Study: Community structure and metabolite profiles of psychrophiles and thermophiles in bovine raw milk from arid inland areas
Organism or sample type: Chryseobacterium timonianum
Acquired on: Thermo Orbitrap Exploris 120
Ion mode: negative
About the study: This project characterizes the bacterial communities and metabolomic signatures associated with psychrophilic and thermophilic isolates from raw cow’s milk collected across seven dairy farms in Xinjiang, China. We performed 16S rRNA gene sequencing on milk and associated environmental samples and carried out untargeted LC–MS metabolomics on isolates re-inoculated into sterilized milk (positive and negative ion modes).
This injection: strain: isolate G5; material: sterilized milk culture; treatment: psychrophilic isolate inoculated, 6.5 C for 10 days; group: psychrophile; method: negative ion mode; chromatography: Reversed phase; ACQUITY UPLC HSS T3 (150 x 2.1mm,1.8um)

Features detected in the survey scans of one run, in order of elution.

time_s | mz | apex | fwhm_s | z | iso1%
45 | 578.1984 | 1.5e4 | 3 | - | -
45 | 158.9937 | 1.5e4 | 8 | - | -
45 | 129.0559 | 1.6e5 | 9 | - | -
45 | 300.9993 | 9.8e4 | 3 | - | -
45 | 187.0977 | 9.7e4 | 2 | - | -
45 | 317.9227 | 7.7e4 | 1 | - | -
45 | 176.0567 | 7.6e4 | 1 | - | -
45 | 208.7897 | 7.2e4 | 1 | - | -
45 | 129.0195 | 6.3e4 | 39 | - | -
45 | 314.8581 | 6.0e4 | 2 | - | -
45 | 485.1514 | 6.0e4 | 1 | - | -
45 | 414.9238 | 5.8e4 | 6 | - | -
45 | 187.0421 | 5.3e4 | 2 | - | -
45 | 155.9113 | 5.3e4 | 1 | - | -
45 | 390.9145 | 5.1e4 | 5 | - | -
45 | 308.8554 | 4.9e4 | 2 | - | -
45 | 201.8023 | 4.6e4 | 3 | - | -
45 | 160.0617 | 4.4e4 | 2 | - | -
45 | 127.0402 | 4.3e4 | 2 | - | -
45 | 411.9244 | 4.3e4 | 5 | - | -
45 | 172.8426 | 4.1e4 | 2 | - | -
45 | 157.9085 | 4.0e4 | 1 | - | -
45 | 172.0617 | 3.8e4 | 2 | - | -
45 | 413.9246 | 3.6e4 | 4 | - | -
45 | 124.9916 | 3.6e4 | 2 | - | -
45 | 134.0474 | 3.6e4 | 3 | - | -
45 | 243.9683 | 3.6e4 | 2 | - | -
45 | 611.1611 | 3.5e4 | 1 | - | -
45 | 202.0722 | 3.5e4 | 2 | - | -
45 | 312.9377 | 3.4e4 | 2 | - | -
45 | 125.0246 | 3.4e4 | 20 | - | -
45 | 173.0093 | 3.2e4 | 2 | - | -
45 | 398.9154 | 3.0e4 | 6 | - | -
45 | 410.9232 | 2.9e4 | 5 | - | -
45 | 211.7849 | 2.9e4 | 1 | - | -
45 | 316.9013 | 2.9e4 | 1 | - | -
45 | 325.1174 | 2.8e4 | 3 | - | -
45 | 193.8157 | 2.5e4 | 3 | - | -
45 | 203.0564 | 2.5e4 | 1 | - | -
45 | 306.9418 | 2.4e4 | 2 | - | -
